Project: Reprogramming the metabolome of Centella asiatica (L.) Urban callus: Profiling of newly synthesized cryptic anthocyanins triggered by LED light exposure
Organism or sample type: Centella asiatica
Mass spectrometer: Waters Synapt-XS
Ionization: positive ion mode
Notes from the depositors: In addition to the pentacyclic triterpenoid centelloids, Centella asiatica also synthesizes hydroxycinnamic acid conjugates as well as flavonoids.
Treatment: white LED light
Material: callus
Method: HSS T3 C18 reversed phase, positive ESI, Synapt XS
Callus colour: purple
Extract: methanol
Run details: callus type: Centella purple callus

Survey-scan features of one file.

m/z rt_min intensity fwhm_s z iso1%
200.649 2.46 2.6e2 1 - -
228.197 2.46 2.4e2 1 - -
183.002 2.46 2.3e2 6 - -
187.144 2.46 2.0e2 6 - -
200.005 2.47 2.8e2 14 - -
364.205 2.49 2.2e2 2 - -
364.188 2.49 2.6e2 2 - -
208.082 2.50 2.1e2 2 - -
187.140 2.50 2.2e2 1 - -
254.191 2.50 1.8e2 2 - -
228.190 2.51 5.0e2 3 - -
183.002 2.52 2.2e2 3 - -
280.122 2.53 2.8e2 10 - -
354.314 2.53 2.0e2 4 - -
224.147 2.53 2.9e2 5 - -
322.139 2.53 2.7e2 3 - -
158.017 2.54 3.3e2 13 - -
250.152 2.54 1.8e2 2 - -
322.144 2.54 3.2e2 2 - -
204.104 2.54 2.9e2 3 - -
158.975 2.56 3.8e2 14 - -
183.001 2.56 2.2e2 4 - -
354.320 2.57 2.0e2 2 - -
171.165 2.59 2.8e2 17 - -
182.099 2.59 2.8e2 1 - -
224.148 2.60 4.9e2 4 - -
182.096 2.60 4.3e2 2 - -
253.149 2.61 5.1e2 3 - -
354.316 2.61 2.0e2 9 - -
192.087 2.61 2.4e2 3 - -
383.184 2.62 2.0e2 1 - -
226.135 2.62 2.3e2 2 - -
226.142 2.62 3.1e2 2 - -
183.002 2.63 2.2e2 2 - -
202.127 2.64 3.7e2 3 - -
374.142 2.64 2.6e2 3 - -
237.153 2.64 2.2e2 2 - -
538.173 2.64 2.2e2 3 - -
286.101 2.65 5.1e2 2 1 16
538.184 2.65 1.8e2 1 - -
472.189 2.66 5.0e2 2 1 31
284.145 2.66 4.3e2 1 - -
447.178 2.66 4.0e2 2 1 29
209.112 2.66 2.2e2 1 - -
297.137 2.66 2.1e2 1 - -
384.163 2.66 2.0e2 2 - -
291.675 2.66 4.9e2 2 - -
284.149 2.66 4.8e2 2 - -
185.110 2.66 3.6e2 2 - -
337.147 2.66 3.1e2 2 - -
354.198 2.66 3.0e2 1 - -
352.185 2.66 2.6e2 2 - -
372.181 2.66 2.6e2 4 - -
319.126 2.66 2.4e2 2 - -
321.185 2.66 2.1e2 1 - -
505.218 2.66 2.0e2 2 - -
295.125 2.66 2.0e2 2 - -
419.242 2.66 1.9e2 2 - -
337.140 2.67 2.8e2 3 - -
380.223 2.67 2.2e2 2 - -
423.234 2.67 2.0e2 1 - -
364.200 2.67 1.9e2 3 - -
352.192 2.67 1.8e2 2 - -
245.117 2.67 5.8e2 3 - -
366.207 2.67 4.7e2 2 - -
333.088 2.67 3.4e2 2 - -
611.237 2.67 2.9e2 2 - -
280.125 2.67 2.1e2 2 - -
310.088 2.69 2.6e2 5 - -
275.136 2.69 3.8e2 4 - -
195.134 2.69 3.3e2 1 - -
253.150 2.69 2.2e2 2 - -
270.177 2.70 3.2e2 3 - -
187.145 2.70 2.5e2 3 - -
310.079 2.71 1.8e2 3 - -
354.315 2.73 2.2e2 5 - -
266.143 2.74 2.9e2 2 - -
255.183 2.74 2.4e2 3 - -
252.093 2.75 5.0e2 5 - -
171.167 2.75 2.8e2 2 - -
255.183 2.75 2.4e2 3 - -
224.147 2.76 3.2e2 15 - -
252.092 2.78 5.1e2 3 - -
224.095 2.78 3.4e2 5 - -
187.144 2.78 2.4e2 2 - -
183.001 2.79 5.0e2 15 - -
280.120 2.79 2.7e2 9 - -
201.026 2.80 3.0e2 7 - -
252.094 2.83 5.5e2 8 - -
224.095 2.83 3.7e2 6 - -
158.973 2.83 2.0e2 3 - -
187.144 2.85 2.3e2 6 - -
199.198 2.86 1.9e2 2 - -
224.147 2.86 3.2e2 15 - -
279.183 2.87 2.4e2 7 - -
201.025 2.87 2.2e2 3 - -
280.129 2.87 2.0e2 2 - -
242.056 2.88 2.3e2 6 - -
280.123 2.88 3.1e2 8 - -
266.145 2.90 2.5e2 1 - -
158.017 2.93 3.0e2 11 - -
224.148 2.93 2.9e2 5 - -
224.095 2.93 2.6e2 3 - -
201.024 2.93 2.0e2 7 - -
171.167 2.94 2.1e2 3 - -
252.092 2.96 4.6e2 4 - -
195.132 2.96 4.0e2 6 - -
354.319 2.96 2.0e2 4 - -
266.143 2.96 1.9e2 2 - -
247.147 2.96 2.1e2 5 - -
247.153 2.96 2.4e2 3 - -
158.016 2.98 3.1e2 9 - -
171.164 2.98 2.6e2 10 - -
182.046 2.98 2.2e2 9 - -
166.104 2.99 2.5e2 1 - -
354.314 2.99 1.9e2 9 - -
224.150 2.99 3.0e2 3 - -
187.144 3.00 1.8e2 8 - -
171.166 3.04 2.4e2 6 - -
312.157 3.04 3.6e2 5 - -
252.094 3.04 2.9e2 4 - -
280.121 3.05 3.3e2 10 - -
194.133 3.06 1.8e2 6 - -
171.162 3.09 2.4e2 1 - -
200.005 3.09 3.2e2 5 - -
182.042 3.09 2.2e2 4 - -
183.002 3.10 3.0e2 12 - -
224.147 3.10 3.3e2 13 - -
187.141 3.11 1.8e2 2 - -
200.007 3.12 3.1e2 5 - -
194.133 3.13 1.9e2 4 - -
200.005 3.17 2.2e2 8 - -
171.166 3.17 2.3e2 5 - -
171.163 3.18 2.8e2 3 - -
281.171 3.18 2.8e2 4 - -
166.125 3.18 2.2e2 1 - -
418.237 3.20 2.4e2 2 - -
149.073 3.21 4.1e2 7 - -
187.142 3.21 1.9e2 6 - -
207.131 3.22 3.0e2 7 - -
171.164 3.23 2.8e2 15 - -
224.152 3.26 1.8e2 2 - -
418.243 3.26 2.5e2 5 - -
200.008 3.29 2.5e2 2 - -
194.137 3.30 1.9e2 2 - -
418.170 3.31 3.4e2 4 - -
183.001 3.31 1.9e2 1 - -
200.004 3.32 3.2e2 1 - -
166.121 3.35 1.8e2 1 - -
200.006 3.35 2.2e2 1 - -
207.131 3.35 2.3e2 2 - -
280.120 3.36 2.8e2 4 - -
224.149 3.36 2.8e2 10 - -
280.122 3.38 3.8e2 3 - -
183.002 3.38 2.2e2 8 - -
202.125 3.41 2.2e2 3 - -
187.143 3.44 2.2e2 3 - -
280.122 3.45 2.8e2 2 - -
254.185 3.45 2.4e2 4 - -
149.073 3.45 1.9e2 3 - -
158.014 3.46 2.9e2 3 - -
202.127 3.46 2.5e2 2 - -
194.135 3.48 2.0e2 10 - -
191.010 3.49 2.0e2 2 - -
199.122 3.49 2.1e2 2 - -
280.120 3.52 2.9e2 3 - -
194.132 3.52 2.5e2 2 - -
322.156 3.53 2.2e2 4 - -
279.187 3.56 2.0e2 2 - -
191.009 3.57 2.3e2 5 - -
194.136 3.58 2.0e2 7 - -
174.146 3.60 1.9e2 3 - -
224.148 3.61 3.3e2 9 - -
167.105 3.62 2.7e2 7 - -
199.126 3.64 3.2e2 4 - -
280.121 3.65 2.9e2 11 - -
182.998 3.66 2.0e2 3 - -
171.164 3.67 3.7e2 19 - -
279.183 3.67 2.0e2 4 - -
354.317 3.67 2.2e2 2 - -
280.127 3.70 2.0e2 2 - -
311.152 3.70 4.1e2 6 - -
224.147 3.72 3.6e2 6 - -
158.017 3.72 4.0e2 45 - -
200.006 3.72 3.4e2 18 - -
187.143 3.72 2.1e2 14 - -
224.149 3.76 3.3e2 3 - -
183.002 3.77 4.1e2 5 - -
280.124 3.77 2.5e2 3 - -
194.134 3.79 2.4e2 6 - -
311.151 3.84 3.1e2 3 - -
227.123 3.84 1.9e2 3 - -
187.144 3.84 2.2e2 4 - -
322.149 3.84 2.0e2 2 - -
322.215 3.85 1.8e2 5 - -
191.010 3.87 2.1e2 14 - -
224.148 3.88 3.6e2 11 - -
354.312 3.89 2.0e2 4 - -
187.143 3.93 2.0e2 2 - -
183.001 3.94 3.0e2 3 - -
380.223 3.95 3.6e2 3 - -
308.160 3.96 3.0e2 3 - -
313.111 3.96 2.1e2 3 - -
380.183 3.99 5.3e2 9 - -
215.121 3.99 2.0e2 2 - -
170.113 4.00 2.3e2 2 - -
174.142 4.00 2.1e2 1 - -
191.013 4.02 2.0e2 1 - -
354.314 4.02 1.9e2 8 - -
279.183 4.02 1.8e2 6 - -
191.008 4.04 1.9e2 6 - -
174.145 4.04 1.8e2 8 - -
224.151 4.06 2.6e2 4 - -
200.006 4.08 3.8e2 19 - -
316.113 4.08 1.8e2 1 - -
170.115 4.09 2.2e2 3 - -
194.136 4.09 2.5e2 15 - -
158.975 4.10 5.1e2 52 - -
200.005 4.10 3.3e2 3 - -
354.311 4.11 1.8e2 5 - -
191.009 4.12 2.2e2 3 - -
279.186 4.13 1.9e2 2 - -
356.181 4.14 2.7e2 1 - -
380.179 4.14 2.5e2 5 - -
607.272 4.17 2.8e2 2 - -
334.627 4.17 1.8e2 2 - -
224.149 4.17 2.2e2 7 - -
334.620 4.18 2.1e2 4 - -
907.325 4.18 1.8e2 2 - -
613.230 4.18 3.3e2 3 - -
250.083 4.18 2.6e2 2 - -
461.169 4.19 2.2e2 2 - -
158.014 4.20 2.4e2 3 - -
356.187 4.20 4.8e2 5 - -
224.146 4.20 2.1e2 3 - -
295.129 4.20 2.0e2 3 - -
384.186 4.21 2.4e2 9 - -
561.220 4.21 1.8e2 7 - -
356.184 4.22 5.1e2 1 - -
383.107 4.22 2.0e2 3 - -
314.161 4.22 5.1e2 10 - -
181.113 4.22 4.5e2 3 - -
145.062 4.22 2.6e2 6 - -
497.176 4.22 2.1e2 3 - -
927.277 4.22 1.8e2 5 - -
936.279 4.22 3.1e2 4 - -
600.233 4.22 2.2e2 5 - -
280.125 4.22 2.2e2 3 - -
631.221 4.22 2.0e2 4 1 48
615.713 4.22 1.8e2 4 - -
633.170 4.23 3.8e2 5 - -
208.072 4.23 2.7e2 10 - -
354.313 4.23 1.8e2 1 - -
607.270 4.24 4.2e2 2 - -
608.755 4.24 3.0e2 3 - -
334.615 4.24 2.5e2 5 - -
908.337 4.24 2.0e2 5 - -
927.300 4.24 1.8e2 6 1 58
497.160 4.24 5.0e2 3 - -
617.209 4.24 4.6e2 3 1 44
461.162 4.24 3.9e2 3 - -
228.589 4.24 2.3e2 4 - -
453.170 4.24 2.2e2 2 - -
616.708 4.24 2.2e2 2 - -
181.116 4.25 3.6e2 1 - -
314.098 4.25 2.6e2 4 - -
601.235 4.25 2.5e2 3 1 33
609.227 4.25 2.3e2 7 - -
295.130 4.25 1.9e2 5 - -
334.095 4.25 2.4e2 1 - -
340.190 4.25 5.6e2 8 1 18
907.339 4.25 4.4e2 6 - -
642.163 4.25 4.3e2 6 1 33
936.291 4.25 3.9e2 5 1 49
266.111 4.25 3.9e2 5 - -
907.322 4.25 3.3e2 1 - -
600.248 4.25 2.0e2 3 2 70
356.183 4.26 5.1e2 5 - -
616.215 4.26 3.8e2 4 - -
461.168 4.26 3.0e2 1 - -
469.161 4.26 1.8e2 3 - -
384.181 4.26 2.6e2 2 - -
334.623 4.26 2.4e2 4 - -
618.221 4.26 2.3e2 2 - -
613.238 4.26 5.6e2 10 - -
627.208 4.26 4.5e2 8 - -
936.305 4.26 3.1e2 2 - -
358.142 4.26 2.6e2 10 - -
434.264 4.26 2.5e2 5 - -
497.153 4.27 3.8e2 2 - -
194.135 4.27 2.5e2 5 - -
358.135 4.27 2.1e2 2 - -
631.215 4.27 1.9e2 2 - -
601.224 4.27 2.0e2 3 - -
907.351 4.28 2.2e2 8 - -
631.226 4.28 1.9e2 1 1 42
171.165 4.30 1.9e2 2 - -
245.117 4.32 4.6e2 4 - -
334.616 4.32 3.3e2 4 - -
158.017 4.32 2.8e2 10 - -
461.165 4.32 2.8e2 3 - -
642.155 4.33 2.6e2 3 - -
183.002 4.33 1.9e2 3 - -
203.158 4.33 2.1e2 3 - -
608.238 4.35 3.2e2 2 - -
608.731 4.35 2.5e2 3 - -
280.122 4.36 3.1e2 15 - -
358.141 4.36 2.6e2 2 - -
607.267 4.36 2.4e2 3 - -
171.165 4.36 2.3e2 3 - -
907.325 4.36 2.2e2 2 - -
613.248 4.37 3.6e2 5 - -
627.220 4.37 2.4e2 3 - -
907.314 4.37 1.9e2 4 - -
334.624 4.37 1.9e2 2 - -
608.232 4.37 4.3e2 3 - -
642.163 4.37 2.7e2 2 1 41
266.109 4.38 3.2e2 2 - -
228.586 4.38 2.1e2 6 - -
356.183 4.38 4.0e2 3 - -
613.225 4.38 3.2e2 4 1 30
208.068 4.38 2.3e2 2 - -
197.109 4.38 2.3e2 6 - -
187.142 4.38 2.0e2 11 - -
633.174 4.38 1.9e2 2 - -
497.164 4.39 3.0e2 2 - -
509.249 4.39 2.0e2 3 - -
936.277 4.39 1.9e2 3 - -
607.280 4.39 5.0e2 2 - -
936.293 4.39 2.2e2 2 - -
358.144 4.39 1.9e2 3 - -
509.238 4.39 1.8e2 3 - -
608.216 4.40 3.4e2 2 - -
361.187 4.40 3.0e2 3 - -
266.112 4.40 2.5e2 3 - -
396.152 4.40 2.2e2 2 - -
607.294 4.41 2.1e2 3 - -
314.157 4.42 3.0e2 2 - -
606.266 4.43 3.8e2 1 - -
354.310 4.43 1.9e2 3 - -
224.149 4.43 2.4e2 7 - -
380.219 4.44 2.9e2 3 - -
200.006 4.44 2.5e2 5 - -
316.110 4.44 1.8e2 5 - -
171.164 4.44 2.3e2 6 - -
174.143 4.44 1.9e2 2 - -
608.245 4.45 2.0e2 3 - -
633.169 4.46 2.2e2 4 - -
936.308 4.46 1.8e2 1 - -
194.134 4.46 2.1e2 12 - -
208.074 4.47 3.6e2 3 - -
319.119 4.47 3.6e2 2 - -
633.177 4.47 1.9e2 4 - -
278.123 4.47 2.7e2 1 - -
544.232 4.47 4.2e2 2 - -
187.558 4.47 2.5e2 5 - -
389.080 4.49 3.8e2 2 - -
627.197 4.49 2.0e2 2 1 25
314.102 4.49 4.6e2 4 - -
389.074 4.49 4.1e2 5 - -
616.219 4.49 3.3e2 2 - -
642.170 4.49 5.1e2 3 - -
384.181 4.50 3.2e2 5 - -
315.101 4.50 2.5e2 2 - -
606.282 4.50 2.4e2 1 - -
617.722 4.50 2.2e2 3 - -
489.163 4.50 2.2e2 2 - -
470.154 4.51 4.1e2 3 - -
908.322 4.51 3.6e2 4 - -
461.666 4.51 3.6e2 4 - -
908.350 4.51 3.5e2 2 1 56
475.224 4.51 3.3e2 2 - -
375.121 4.51 2.9e2 2 - -
469.648 4.51 2.0e2 4 - -
559.205 4.51 1.8e2 2 - -
304.179 4.51 1.8e2 2 - -
453.177 4.51 4.7e2 7 2 55
616.208 4.51 4.2e2 3 - -
469.156 4.51 4.1e2 12 2 49
475.217 4.51 2.8e2 5 - -
412.217 4.51 2.6e2 3 - -
574.228 4.51 2.5e2 3 - -
929.272 4.51 2.2e2 5 - -
574.217 4.51 2.1e2 6 - -
444.177 4.51 1.9e2 4 - -
938.315 4.51 1.8e2 3 - -
609.729 4.51 1.8e2 2 2 71
319.115 4.52 5.1e2 2 - -
209.111 4.52 4.8e2 5 - -
393.121 4.52 2.0e2 4 - -
443.188 4.52 2.4e2 2 - -
643.162 4.52 2.3e2 4 1 34
291.117 4.52 2.2e2 3 - -
616.722 4.52 3.2e2 4 - -
235.079 4.52 2.8e2 4 - -
312.200 4.52 2.4e2 2 - -
268.154 4.53 3.9e2 5 - -
616.712 4.53 3.0e2 12 - -
755.302 4.53 2.4e2 3 1 34
926.310 4.53 2.2e2 3 - -
